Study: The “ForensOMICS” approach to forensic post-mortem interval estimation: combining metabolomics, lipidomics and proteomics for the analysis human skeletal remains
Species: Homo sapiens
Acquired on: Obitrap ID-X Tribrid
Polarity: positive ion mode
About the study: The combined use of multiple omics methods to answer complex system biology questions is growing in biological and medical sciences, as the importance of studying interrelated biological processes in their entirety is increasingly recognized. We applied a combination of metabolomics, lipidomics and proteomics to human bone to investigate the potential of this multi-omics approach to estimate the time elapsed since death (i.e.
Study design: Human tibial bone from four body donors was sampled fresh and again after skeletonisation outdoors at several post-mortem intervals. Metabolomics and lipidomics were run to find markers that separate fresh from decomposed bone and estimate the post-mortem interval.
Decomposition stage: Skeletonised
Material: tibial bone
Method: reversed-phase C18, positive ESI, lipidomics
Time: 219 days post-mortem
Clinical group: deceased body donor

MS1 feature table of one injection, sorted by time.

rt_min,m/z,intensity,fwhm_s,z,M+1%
6.24,520.3343,2.1e5,21,-,-
6.25,534.0542,7.6e5,30,-,-
6.25,547.4930,7.3e5,6,-,-
6.25,861.6719,4.8e5,35,-,-
6.25,598.4904,3.2e5,8,-,-
6.25,480.4277,3.0e5,34,-,-
6.25,519.7130,2.9e5,17,-,-
6.25,619.4411,1.9e5,8,-,-
6.26,564.0733,2.2e5,6,-,-
6.29,808.6814,1.0e6,9,1,19
6.29,1135.7445,2.1e5,3,-,-
6.30,744.2628,9.3e5,6,1,57
6.30,783.5994,4.3e5,7,-,-
6.30,772.2939,3.5e5,5,1,62
6.30,558.4492,1.9e5,16,-,-
6.31,834.7057,4.0e5,7,1,55
6.31,752.6278,3.8e5,6,1,57
6.31,696.5793,3.8e5,6,1,55
6.32,735.6011,2.8e5,10,-,-
6.32,763.6239,2.2e5,7,-,-
6.32,429.3742,2.0e5,10,-,-
6.33,750.5508,3.9e5,6,1,50
6.33,710.5596,3.6e5,6,-,-
6.33,1110.7317,2.3e5,6,-,-
6.34,504.7039,1.9e5,7,-,-
6.34,903.1318,1.8e5,25,-,-
6.35,546.4324,2.5e5,6,-,-
6.36,948.7213,1.0e6,26,1,71
6.36,1124.8262,9.8e5,19,-,-
6.36,664.4936,9.1e5,5,1,34
6.36,656.5317,9.0e5,6,1,20
6.36,1168.8524,8.3e5,15,1,76
6.36,1037.7776,8.0e5,7,-,-
6.36,1008.7432,7.5e5,12,-,-
6.36,1052.7691,5.3e5,7,-,-
6.36,865.5982,5.2e5,7,-,-
6.36,968.1689,5.1e5,5,-,-
6.36,1109.7287,4.6e5,7,-,-
6.36,1184.8470,4.5e5,3,1,60
6.36,1131.7105,4.2e5,5,1,103
6.36,864.6274,3.9e5,13,-,-
6.36,822.5755,3.9e5,12,-,-
6.36,921.6931,3.8e5,7,-,-
6.36,672.5555,3.4e5,6,-,-
6.36,554.3942,3.3e5,13,-,-
6.36,922.6695,3.1e5,10,-,-
6.36,748.5708,2.5e5,14,-,-
6.36,1154.7872,2.5e5,6,1,89
6.36,651.4861,2.4e5,3,-,-
6.36,552.4850,2.3e5,15,-,-
6.36,383.3330,2.2e5,4,-,-
6.36,596.5418,2.2e5,5,-,-
6.36,711.5632,2.1e5,6,-,-
6.36,612.4699,2.0e5,13,-,-
6.36,614.5515,2.0e5,9,-,-
6.36,910.6297,1.9e5,9,-,-
6.36,514.3779,1.9e5,8,2,85
6.37,1080.8004,1.0e6,13,-,-
6.37,902.1290,6.6e5,13,-,-
6.37,772.6164,6.4e5,10,1,57
6.37,672.4915,6.4e5,13,-,-
6.37,445.3808,5.9e5,5,1,29
6.37,716.5545,4.8e5,42,-,-
6.37,923.6403,4.6e5,6,1,79
6.37,583.0774,4.4e5,8,-,-
6.37,470.8539,2.3e5,20,-,-
6.37,994.7535,2.2e5,34,-,-
6.37,783.5659,2.0e5,17,2,94
6.37,901.5863,1.9e5,5,-,-
6.37,862.6247,1.9e5,5,-,-
6.40,677.5090,1.9e5,4,-,-
6.40,461.3655,1.8e5,15,-,-
6.41,572.4339,9.7e5,38,-,-
6.41,465.3794,2.8e5,11,-,-
6.41,1029.7316,2.6e5,6,1,43
6.42,721.5881,2.3e5,6,-,-
6.42,832.6895,2.0e5,8,-,-
6.43,542.5159,3.9e5,5,1,50
6.43,572.9351,2.6e5,13,-,-
6.43,698.5166,2.5e5,4,-,-
6.44,725.5588,8.4e5,6,1,50
6.44,674.5397,2.3e5,7,-,-
6.44,771.5165,2.1e5,5,-,-
6.44,682.5757,2.0e5,6,-,-
6.46,788.2340,9.6e5,8,1,66
6.46,733.5552,5.4e5,6,-,-
6.46,466.3756,3.9e5,17,-,-
6.46,793.5790,3.5e5,5,1,60
6.46,667.5298,2.0e5,6,-,-
6.46,603.5368,1.9e5,7,-,-
6.47,491.3760,7.8e5,41,-,-
6.47,766.5614,6.9e5,6,1,76
6.47,513.8905,6.8e5,109,-,-
6.47,483.8800,5.5e5,5,-,-
6.47,713.0113,3.4e5,2,-,-
6.47,392.3389,3.4e5,20,-,-
6.47,704.5506,3.4e5,7,-,-
6.47,577.5206,3.3e5,6,-,-
6.47,392.3755,3.2e5,11,-,-
6.47,749.5373,2.9e5,9,-,-
